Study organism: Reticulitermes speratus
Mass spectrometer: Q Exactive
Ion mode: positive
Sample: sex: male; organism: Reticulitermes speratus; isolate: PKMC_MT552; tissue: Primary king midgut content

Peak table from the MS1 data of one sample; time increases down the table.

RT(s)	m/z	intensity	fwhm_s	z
2007	411.770	8.6e4	12	2
2007	647.549	6.6e4	20	1
2007	740.521	4.3e4	15	-
2007	886.513	4.2e4	10	-
2007	696.438	4.1e4	50	-
2007	884.513	3.9e4	18	-
2007	808.546	3.8e4	8	-
2007	681.531	3.0e4	24	-
2007	226.159	2.4e4	221	-
2007	279.032	2.3e4	59	-
2007	279.232	2.1e4	16	-
2007	252.123	2.0e4	39	-
2009	434.853	2.4e4	36	-
2009	936.526	2.3e4	12	-
2009	302.972	2.2e4	73	-
2011	659.551	9.1e4	40	-
2011	698.520	7.0e4	10	-
2011	444.420	2.9e4	13	-
2011	281.247	2.3e4	95	-
2011	303.217	2.3e4	63	-
2013	304.266	5.0e4	29	-
2013	476.307	2.5e4	80	-
2013	264.961	2.1e4	58	-
2013	409.383	2.1e4	10	-
2014	592.507	6.3e4	18	1
2016	779.564	3.4e4	9	-
2016	810.530	2.9e4	45	-
2018	738.505	9.0e4	29	1
2018	754.479	6.1e4	31	1
2018	730.540	2.5e4	13	-
2018	776.461	2.4e4	15	-
2020	576.497	4.3e4	11	1
2020	446.121	2.8e4	26	-
2020	761.588	2.5e4	13	-
2022	592.471	4.8e4	7	-
2022	783.566	4.1e4	9	-
2022	536.504	3.8e4	22	-
2022	726.505	3.3e4	11	-
2022	727.512	2.5e4	15	-
2024	813.620	6.8e4	11	1
2024	834.550	2.9e4	9	-
2024	719.607	2.7e4	28	-
2024	310.977	2.1e4	33	-
2025	505.381	2.8e4	9	-
2025	656.546	2.4e4	37	-
2025	262.165	2.2e4	173	-
2025	227.164	2.1e4	27	-
2025	371.979	2.1e4	62	-
2027	719.450	6.3e4	11	1
2027	1192.803	3.1e4	8	1
2027	703.477	3.0e4	8	-
2027	269.175	2.3e4	115	-
2029	816.538	5.3e4	11	-
2029	832.510	4.0e4	10	-
2029	921.671	3.3e4	30	-
2029	274.975	2.8e4	85	-
2029	762.220	2.7e4	59	-
2029	384.838	2.2e4	13	-
2031	274.939	2.0e4	63	-
2033	778.560	7.4e4	23	-
2033	472.436	3.2e4	12	-
2033	517.425	2.9e4	54	-
2033	295.149	2.6e4	24	-
2033	718.574	2.1e4	14	-
2035	920.668	4.7e4	32	-
2035	894.603	4.3e4	40	-
2035	756.555	4.0e4	11	-
2035	555.354	2.2e4	16	-
2035	252.123	2.2e4	13	-
2036	864.447	7.2e4	12	-
2036	848.473	6.9e4	13	-
2036	842.465	6.2e4	10	-
2036	601.520	5.6e4	8	-
2036	893.597	4.1e4	26	-
2036	798.459	4.0e4	10	-
2036	818.451	4.0e4	8	-
2036	548.468	3.9e4	9	-
2036	941.598	3.0e4	23	-
2036	266.198	2.5e4	15	-
2036	258.243	2.1e4	19	-
2038	841.460	4.4e4	10	-
2038	251.128	3.3e4	56	-
2038	923.496	3.1e4	8	-
2038	574.460	2.8e4	8	-
2038	558.486	2.5e4	8	-
2038	289.237	2.2e4	95	-
2038	279.184	2.0e4	31	-
2041	518.493	9.0e4	11	1
2041	906.607	4.4e4	15	-
2041	769.559	3.2e4	10	-
2043	550.629	7.8e4	15	1
2043	910.574	6.3e4	23	1
2043	671.549	6.2e4	30	-
2043	705.471	2.6e4	24	-
2043	266.123	2.1e4	15	-
2043	306.894	2.1e4	52	-
2044	337.196	2.2e4	116	-
2046	704.523	8.1e4	13	-
2046	789.547	5.3e4	52	-
2046	779.563	3.8e4	17	-
2046	484.451	3.1e4	9	-
2046	839.637	3.0e4	13	-
2046	512.331	2.7e4	50	-
2048	711.542	6.0e4	22	1
2048	330.977	4.2e4	58	-
2048	242.925	3.2e4	69	-
2048	379.097	2.8e4	95	-
2048	727.515	2.7e4	15	-
2048	802.561	2.3e4	7	-
2048	255.159	2.0e4	24	-
2050	323.957	2.9e4	63	-
2050	476.307	2.5e4	53	-
2050	304.271	2.2e4	18	-
2050	394.353	2.1e4	53	-
2050	425.914	2.1e4	42	-
2050	273.062	2.1e4	53	-
2052	726.589	2.5e4	31	-
2052	283.263	2.0e4	20	-
2053	609.507	3.3e4	13	-
2053	252.997	2.3e4	54	-
2053	604.552	2.0e4	6	-
2055	283.225	2.5e4	85	-
2055	361.913	2.4e4	55	-
2055	350.327	2.2e4	72	-
2056	672.545	4.4e4	12	-
2056	551.407	3.2e4	11	-
2056	441.889	2.9e4	51	-
2056	882.607	2.8e4	7	-
2056	715.491	2.8e4	10	-
2058	422.103	2.5e4	37	-
2060	871.569	7.4e4	15	-
2060	887.539	6.4e4	11	1
2060	684.542	4.8e4	13	-
2060	694.562	4.3e4	26	1
2060	711.589	3.5e4	11	-
2060	589.556	3.2e4	11	-
2060	844.539	2.7e4	13	-
2060	227.164	2.6e4	57	-
2060	705.471	2.5e4	9	-
2060	848.565	2.4e4	11	-
2060	303.217	2.2e4	27	-
2062	251.000	3.6e4	62	-
2062	472.436	3.0e4	20	-
2062	345.131	2.4e4	19	-
2062	345.939	2.2e4	97	-
2064	778.561	6.9e4	10	1
2064	769.561	4.0e4	29	-
2064	832.510	3.8e4	8	-
2064	372.883	2.8e4	101	-
2066	538.520	9.0e4	12	-
2066	744.597	7.3e4	12	1
2066	752.520	4.6e4	12	-
2066	920.668	2.9e4	15	-
2066	768.495	2.8e4	12	-
2066	249.155	2.3e4	17	-
2066	520.509	2.2e4	8	-
2068	590.512	2.4e4	15	-
2068	380.949	2.3e4	41	-
2070	505.381	9.6e4	8	1
2070	568.530	6.2e4	15	1
2070	766.582	2.9e4	8	-
2070	279.184	2.1e4	31	-
2070	229.143	2.1e4	43	-
2072	813.616	3.8e4	9	-
2072	604.551	2.3e4	9	-
2072	886.582	2.3e4	22	-
2072	252.217	2.1e4	168	-
2074	738.609	4.2e4	11	-
2074	609.507	3.5e4	7	-
2074	354.115	3.1e4	128	-
2074	872.542	3.0e4	25	-
2074	446.121	2.9e4	25	-
2076	865.582	5.0e4	11	-
2076	865.652	4.8e4	29	1
2076	570.458	3.6e4	108	-
2076	835.239	3.5e4	27	-
2076	625.481	2.6e4	11	-
2076	692.523	2.6e4	11	-
2076	719.571	2.2e4	11	-
2076	387.952	2.2e4	22	-
2076	675.570	2.0e4	25	-
2077	887.563	7.6e4	11	1
2077	903.535	7.0e4	11	-
2077	758.534	3.9e4	11	-
2077	605.552	2.6e4	13	-
2080	750.589	3.7e4	22	-
2080	632.525	3.6e4	13	-
2080	728.604	3.5e4	16	-
2080	920.563	3.3e4	12	-
2080	711.589	3.2e4	7	-
2080	703.492	2.6e4	17	-
2080	239.200	2.0e4	15	-
2081	860.511	5.7e4	13	-
2081	862.510	5.5e4	13	-
2081	752.604	4.9e4	17	-
2081	912.526	4.1e4	9	-
2081	478.238	4.0e4	13	-
2081	399.770	3.9e4	14	2
2081	653.455	2.5e4	8	-
2081	270.068	2.4e4	19	-
